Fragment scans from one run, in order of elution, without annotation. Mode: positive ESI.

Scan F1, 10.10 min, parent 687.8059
(172.1097 : 3)
(175.1366 : 4)
(190.9046 : 5)
(361.2258 : 4)
(381.2441 : 3)
(447.2960 : 3)
(496.3431 : 4)
(497.8292 : 3)
(649.9332 : 3)
(687.8042 : 100)

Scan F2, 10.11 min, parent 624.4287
(329.9626 : 4)
(331.9566 : 4)
(393.9767 : 5)
(455.9983 : 5)
(476.0002 : 4)
(477.9950 : 7)
(540.0170 : 14)
(541.0128 : 4)
(622.0386 : 100)
(624.4291 : 41)

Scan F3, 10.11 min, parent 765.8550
(99.0840 : 8)
(157.1242 : 8)
(455.2733 : 6)
(461.3037 : 7)
(463.3029 : 5)
(490.3174 : 5)
(637.4284 : 5)
(687.4933 : 9)
(717.1620 : 12)
(765.8542 : 100)

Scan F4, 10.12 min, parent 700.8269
(374.2307 : 59)
(380.2540 : 47)
(387.2393 : 45)
(490.3160 : 79)
(496.3383 : 43)
(548.3573 : 58)
(621.4298 : 51)
(697.1298 : 100)
(697.4779 : 44)
(697.8066 : 48)

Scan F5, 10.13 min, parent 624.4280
(117.0885 : 4)
(289.9408 : 3)
(393.9714 : 5)
(455.9898 : 4)
(475.9987 : 4)
(477.9966 : 7)
(540.0114 : 13)
(558.0244 : 5)
(622.0366 : 100)
(624.4300 : 52)

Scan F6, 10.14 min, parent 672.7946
(89.0628 : 5)
(331.2101 : 4)
(364.2389 : 5)
(389.2581 : 5)
(409.2707 : 5)
(496.3356 : 5)
(554.3624 : 4)
(564.3890 : 5)
(671.2224 : 5)
(672.7921 : 100)

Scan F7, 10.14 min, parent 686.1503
(381.2377 : 56)
(447.3004 : 100)
(449.2830 : 60)
(497.3224 : 73)
(505.3370 : 66)
(621.4297 : 73)
(665.4481 : 69)
(681.4470 : 77)
(682.4722 : 74)
(683.4891 : 60)

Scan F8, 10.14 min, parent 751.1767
(249.1761 : 4)
(329.2061 : 6)
(347.2102 : 4)
(366.2315 : 5)
(478.3063 : 4)
(482.3079 : 5)
(702.4780 : 5)
(702.8032 : 4)
(703.4846 : 5)
(751.1740 : 100)

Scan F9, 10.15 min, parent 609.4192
(87.0462 : 7)
(108.0885 : 6)
(175.1339 : 7)
(331.2137 : 9)
(429.2765 : 6)
(447.2974 : 7)
(448.2978 : 7)
(505.3351 : 6)
(563.3842 : 15)
(609.4177 : 100)

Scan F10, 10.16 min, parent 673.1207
(233.1779 : 3)
(289.1683 : 3)
(389.2509 : 5)
(405.2440 : 3)
(447.2909 : 3)
(475.3024 : 3)
(504.8393 : 3)
(505.3357 : 3)
(579.3719 : 3)
(673.1211 : 100)

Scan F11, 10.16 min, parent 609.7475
(331.2042 : 6)
(380.2421 : 5)
(389.2517 : 10)
(438.2923 : 5)
(438.7890 : 5)
(491.3135 : 4)
(496.3287 : 4)
(505.3316 : 7)
(563.3652 : 4)
(609.7463 : 100)

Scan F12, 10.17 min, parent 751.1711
(363.1952 : 4)
(419.2578 : 5)
(433.2802 : 4)
(563.3672 : 4)
(680.4631 : 4)
(702.1452 : 4)
(702.4774 : 4)
(702.8096 : 5)
(728.4965 : 3)
(751.1675 : 100)

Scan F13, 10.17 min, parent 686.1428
(158.0935 : 56)
(313.1945 : 72)
(389.2509 : 63)
(391.2289 : 74)
(438.7840 : 57)
(447.2978 : 76)
(467.3073 : 100)
(505.3330 : 74)
(621.4219 : 57)
(683.3637 : 68)

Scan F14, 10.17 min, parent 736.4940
(89.0619 : 6)
(319.1738 : 5)
(343.2099 : 5)
(391.2340 : 6)
(405.2396 : 6)
(477.3063 : 5)
(680.4769 : 5)
(688.1272 : 5)
(697.4418 : 7)
(736.4953 : 100)

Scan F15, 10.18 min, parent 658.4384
(117.0921 : 6)
(233.1701 : 5)
(317.1846 : 4)
(429.2774 : 7)
(438.7935 : 4)
(447.2865 : 4)
(467.2964 : 4)
(505.3284 : 5)
(511.3305 : 5)
(658.4382 : 100)

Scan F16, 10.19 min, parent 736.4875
(143.0899 : 5)
(313.6963 : 4)
(333.1815 : 4)
(410.2470 : 6)
(417.2587 : 6)
(475.3088 : 5)
(687.4626 : 5)
(687.7942 : 7)
(688.1235 : 5)
(736.4872 : 100)

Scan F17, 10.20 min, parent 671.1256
(351.2217 : 62)
(388.7363 : 54)
(405.2458 : 59)
(438.2838 : 76)
(447.2888 : 82)
(475.3102 : 60)
(505.3250 : 100)
(562.3767 : 57)
(621.4135 : 56)
(624.0723 : 57)

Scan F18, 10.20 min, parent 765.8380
(173.0800 : 7)
(393.2040 : 7)
(410.2591 : 7)
(505.8227 : 6)
(525.3628 : 7)
(556.8461 : 8)
(683.4101 : 7)
(721.8209 : 13)
(741.4554 : 7)
(765.8364 : 100)

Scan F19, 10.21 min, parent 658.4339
(117.0884 : 2)
(158.9621 : 3)
(215.1403 : 2)
(259.1653 : 2)
(419.2440 : 3)
(482.3081 : 3)
(505.3264 : 3)
(540.3466 : 3)
(651.4105 : 2)
(658.4335 : 100)

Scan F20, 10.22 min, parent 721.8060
(190.8970 : 6)
(375.2387 : 5)
(387.2374 : 5)
(417.2694 : 5)
(489.2918 : 4)
(667.4203 : 4)
(672.7670 : 5)
(673.1080 : 5)
(673.4474 : 5)
(721.8087 : 100)

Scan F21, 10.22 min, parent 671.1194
(223.1356 : 68)
(331.2013 : 66)
(388.2409 : 65)
(409.2533 : 57)
(417.2590 : 58)
(446.2697 : 100)
(475.2966 : 87)
(563.3621 : 57)
(667.7552 : 71)
(668.1007 : 63)

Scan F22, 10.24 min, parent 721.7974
(117.0874 : 4)
(118.0930 : 4)
(147.0997 : 4)
(179.1179 : 5)
(417.2468 : 5)
(431.2702 : 3)
(447.2771 : 4)
(491.3093 : 3)
(673.4277 : 4)
(721.8000 : 100)

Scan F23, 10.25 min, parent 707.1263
(115.0711 : 7)
(175.1248 : 7)
(361.2078 : 9)
(375.2288 : 6)
(505.3283 : 9)
(658.4360 : 10)
(659.1086 : 8)
(659.7713 : 7)
(675.1840 : 9)
(707.1222 : 100)

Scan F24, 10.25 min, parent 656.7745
(117.0889 : 80)
(322.6977 : 90)
(331.1926 : 91)
(351.2146 : 92)
(395.2376 : 77)
(424.2566 : 100)
(477.2856 : 98)
(482.2971 : 78)
(505.3180 : 80)
(506.3194 : 80)

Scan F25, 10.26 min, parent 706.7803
(103.0699 : 4)
(175.1262 : 5)
(380.2271 : 7)
(431.7630 : 6)
(445.2616 : 4)
(533.3250 : 4)
(607.3779 : 4)
(621.4061 : 5)
(658.4260 : 5)
(706.7819 : 100)

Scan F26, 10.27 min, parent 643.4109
(117.0893 : 6)
(175.1245 : 6)
(233.1653 : 4)
(402.2428 : 4)
(447.2736 : 10)
(621.3918 : 5)
(640.3512 : 4)
(640.4200 : 4)
(641.8860 : 5)
(643.4091 : 100)

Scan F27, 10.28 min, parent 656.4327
(117.0877 : 100)
(133.0801 : 63)
(357.2099 : 69)
(380.2171 : 63)
(389.2327 : 85)
(395.7381 : 67)
(447.2790 : 75)
(563.3514 : 67)
(653.6507 : 95)
(654.4074 : 70)

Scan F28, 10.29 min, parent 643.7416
(186.1151 : 4)
(389.2297 : 5)
(431.7582 : 3)
(437.2582 : 3)
(438.2767 : 4)
(448.2813 : 3)
(491.2958 : 3)
(549.3291 : 3)
(621.3882 : 3)
(643.7413 : 100)

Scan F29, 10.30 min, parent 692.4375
(108.0846 : 6)
(137.1064 : 4)
(190.8928 : 4)
(388.2243 : 4)
(424.2499 : 5)
(475.2895 : 4)
(475.7949 : 5)
(563.3586 : 6)
(643.7514 : 4)
(692.4351 : 100)

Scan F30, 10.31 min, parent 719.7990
(117.0883 : 69)
(374.2054 : 75)
(435.2486 : 57)
(447.2743 : 81)
(461.2657 : 74)
(675.1637 : 57)
(716.1112 : 74)
(716.4287 : 94)
(716.7794 : 100)
(717.1042 : 92)

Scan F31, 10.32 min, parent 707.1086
(117.0869 : 3)
(157.1139 : 2)
(409.2451 : 3)
(438.2638 : 3)
(447.2737 : 3)
(468.2841 : 2)
(504.2976 : 3)
(658.7480 : 2)
(681.4073 : 2)
(707.1099 : 100)

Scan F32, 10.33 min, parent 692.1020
(191.1191 : 4)
(354.9751 : 3)
(380.7260 : 3)
(405.2243 : 4)
(433.2603 : 3)
(448.2804 : 3)
(505.3044 : 3)
(579.3528 : 3)
(649.3884 : 3)
(692.1008 : 100)

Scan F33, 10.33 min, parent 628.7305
(115.0679 : 4)
(233.1622 : 5)
(313.1826 : 5)
(409.2534 : 5)
(447.2774 : 5)
(467.2827 : 5)
(468.3009 : 4)
(505.3103 : 5)
(621.3901 : 6)
(628.7308 : 100)

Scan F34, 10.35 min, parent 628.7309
(99.0764 : 4)
(117.0867 : 3)
(438.2678 : 4)
(438.7670 : 4)
(447.2772 : 9)
(468.2862 : 5)
(505.3135 : 4)
(525.3385 : 3)
(621.3889 : 7)
(628.7318 : 100)

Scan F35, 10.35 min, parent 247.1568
(73.1081 : 11)
(107.0548 : 29)
(107.0774 : 14)
(123.0920 : 12)
(124.0828 : 100)
(144.0784 : 17)
(148.0801 : 48)
(161.0990 : 12)
(163.0274 : 11)
(165.1059 : 31)

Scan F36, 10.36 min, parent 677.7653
(205.1379 : 5)
(395.7340 : 5)
(453.2679 : 5)
(482.2942 : 7)
(482.7981 : 6)
(563.3498 : 9)
(675.1497 : 6)
(675.3992 : 6)
(675.6519 : 6)
(677.7637 : 100)

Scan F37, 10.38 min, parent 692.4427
(190.8980 : 2)
(375.2251 : 2)
(380.7297 : 2)
(409.7592 : 2)
(447.2866 : 3)
(463.2704 : 2)
(505.3162 : 2)
(621.3986 : 2)
(644.0871 : 2)
(692.4427 : 100)

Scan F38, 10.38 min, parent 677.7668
(117.0859 : 4)
(453.7719 : 4)
(467.2780 : 4)
(482.2958 : 4)
(505.3178 : 5)
(511.3127 : 4)
(629.3967 : 4)
(675.1736 : 4)
(675.4345 : 4)
(677.7679 : 100)

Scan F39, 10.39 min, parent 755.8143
(176.9676 : 3)
(403.2482 : 4)
(424.2448 : 4)
(483.2931 : 5)
(511.3030 : 4)
(702.1089 : 3)
(720.7369 : 3)
(731.7513 : 4)
(754.0908 : 3)
(755.8154 : 100)

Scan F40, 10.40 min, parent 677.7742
(337.1952 : 3)
(351.2263 : 3)
(366.7166 : 3)
(424.2624 : 6)
(447.2804 : 4)
(453.2804 : 3)
(477.2971 : 3)
(511.3173 : 3)
(651.4047 : 2)
(677.7762 : 100)

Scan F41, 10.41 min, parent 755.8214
(157.1013 : 5)
(172.1033 : 6)
(255.1587 : 6)
(313.1904 : 5)
(396.7365 : 7)
(409.2545 : 8)
(542.3353 : 5)
(707.1340 : 6)
(707.4622 : 8)
(755.8221 : 100)

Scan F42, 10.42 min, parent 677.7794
(230.1415 : 2)
(313.1968 : 2)
(380.2407 : 2)
(389.2466 : 2)
(395.2396 : 2)
(424.2624 : 2)
(438.2839 : 2)
(482.3036 : 2)
(511.3231 : 3)
(677.7805 : 100)

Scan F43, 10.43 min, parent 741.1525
(172.1070 : 4)
(402.2447 : 4)
(467.7894 : 4)
(533.3281 : 4)
(548.3482 : 3)
(677.7811 : 4)
(678.1162 : 4)
(692.1198 : 5)
(693.1183 : 3)
(741.1523 : 100)

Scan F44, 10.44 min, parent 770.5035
(158.9613 : 8)
(302.1857 : 7)
(563.3484 : 15)
(653.9232 : 8)
(705.7678 : 7)
(710.7147 : 8)
(726.1525 : 11)
(726.8064 : 8)
(768.4422 : 7)
(770.5003 : 100)

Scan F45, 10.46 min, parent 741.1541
(175.1338 : 3)
(373.2160 : 3)
(432.2593 : 3)
(432.7701 : 3)
(447.2815 : 4)
(461.2884 : 3)
(467.3077 : 5)
(692.1244 : 3)
(692.4562 : 5)
(741.1535 : 100)

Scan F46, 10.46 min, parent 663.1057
(158.9636 : 6)
(351.2243 : 5)
(380.2452 : 4)
(402.2573 : 7)
(433.2717 : 8)
(447.2852 : 6)
(505.3234 : 5)
(525.3452 : 5)
(549.3505 : 5)
(663.1072 : 100)

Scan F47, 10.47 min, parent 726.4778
(235.1511 : 4)
(389.2474 : 4)
(395.2511 : 4)
(403.2585 : 4)
(438.2854 : 4)
(439.2517 : 5)
(555.3384 : 4)
(677.4576 : 7)
(678.1127 : 5)
(726.4795 : 100)

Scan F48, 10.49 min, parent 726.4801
(108.0881 : 3)
(273.1888 : 3)
(409.2639 : 3)
(433.2836 : 2)
(438.7783 : 2)
(447.2840 : 3)
(467.3050 : 3)
(496.3146 : 2)
(679.4481 : 2)
(726.4811 : 100)

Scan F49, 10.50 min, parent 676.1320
(101.0953 : 62)
(117.0916 : 66)
(221.1459 : 74)
(313.2010 : 100)
(366.2247 : 84)
(438.2885 : 62)
(447.2773 : 92)
(460.2882 : 59)
(467.3016 : 99)
(621.4065 : 59)

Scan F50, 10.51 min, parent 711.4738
(117.0911 : 7)
(330.2007 : 5)
(395.2451 : 4)
(424.2627 : 5)
(446.2797 : 6)
(447.2875 : 7)
(505.3166 : 5)
(662.7773 : 5)
(663.4466 : 6)
(711.4722 : 100)

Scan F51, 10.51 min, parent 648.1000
(117.0909 : 5)
(175.1340 : 5)
(447.2916 : 8)
(467.2990 : 6)
(505.3259 : 7)
(506.3287 : 5)
(563.3625 : 6)
(621.4161 : 8)
(645.9014 : 5)
(648.0997 : 100)

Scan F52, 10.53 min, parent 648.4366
(117.0903 : 4)
(157.1077 : 4)
(409.2690 : 6)
(409.7683 : 5)
(438.2911 : 5)
(438.7905 : 5)
(563.3724 : 5)
(621.4219 : 5)
(645.6675 : 4)
(648.4382 : 100)

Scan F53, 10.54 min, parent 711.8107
(175.1310 : 3)
(373.2293 : 2)
(402.7605 : 2)
(438.2890 : 5)
(453.3008 : 3)
(562.3669 : 3)
(662.7744 : 2)
(663.1314 : 3)
(663.4403 : 3)
(711.8110 : 100)

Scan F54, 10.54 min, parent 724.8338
(89.0632 : 61)
(343.2006 : 47)
(351.7194 : 73)
(381.2384 : 50)
(429.7748 : 49)
(438.2853 : 100)
(446.2789 : 51)
(526.3324 : 71)
(526.8339 : 60)
(721.8077 : 73)

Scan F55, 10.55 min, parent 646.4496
(117.0892 : 90)
(175.1355 : 91)
(331.2094 : 75)
(389.2504 : 100)
(409.2676 : 96)
(447.2928 : 73)
(505.3339 : 96)
(525.3408 : 78)
(545.3737 : 65)
(563.3772 : 78)

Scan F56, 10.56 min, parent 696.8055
(117.0884 : 5)
(157.1062 : 5)
(299.1811 : 5)
(380.2548 : 5)
(648.0984 : 7)
(648.4406 : 14)
(648.7642 : 5)
(656.9435 : 5)
(677.4524 : 5)
(696.8002 : 100)

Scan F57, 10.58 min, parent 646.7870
(313.1940 : 38)
(380.2419 : 34)
(389.2498 : 100)
(409.2671 : 42)
(438.2894 : 49)
(438.7838 : 46)
(447.2919 : 35)
(467.3022 : 36)
(563.3700 : 35)
(621.4177 : 44)

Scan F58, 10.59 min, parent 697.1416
(361.2177 : 4)
(409.2668 : 4)
(419.2646 : 3)
(467.3079 : 4)
(467.8069 : 3)
(477.3036 : 5)
(563.3754 : 5)
(648.7738 : 6)
(649.1177 : 4)
(697.1398 : 100)

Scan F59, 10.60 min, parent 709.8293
(379.2365 : 48)
(389.2505 : 59)
(409.2645 : 68)
(433.2839 : 69)
(467.3019 : 73)
(504.3294 : 82)
(505.3393 : 100)
(563.3804 : 73)
(579.3768 : 52)
(663.1265 : 61)

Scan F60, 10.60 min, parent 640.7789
(322.2070 : 34)
(351.2209 : 34)
(380.2459 : 35)
(389.2552 : 31)
(409.2681 : 100)
(447.2965 : 48)
(505.3417 : 36)
(545.3670 : 48)
(554.3711 : 37)
(563.4001 : 35)

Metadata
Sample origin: Mus musculus
MS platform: maXis
This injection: material: feces; method: C18 reverse phase, positive ESI LC-MS/MS; treatment: drinking water only (control); treatment stage: Pre-treatment; time: d0 pre treatment
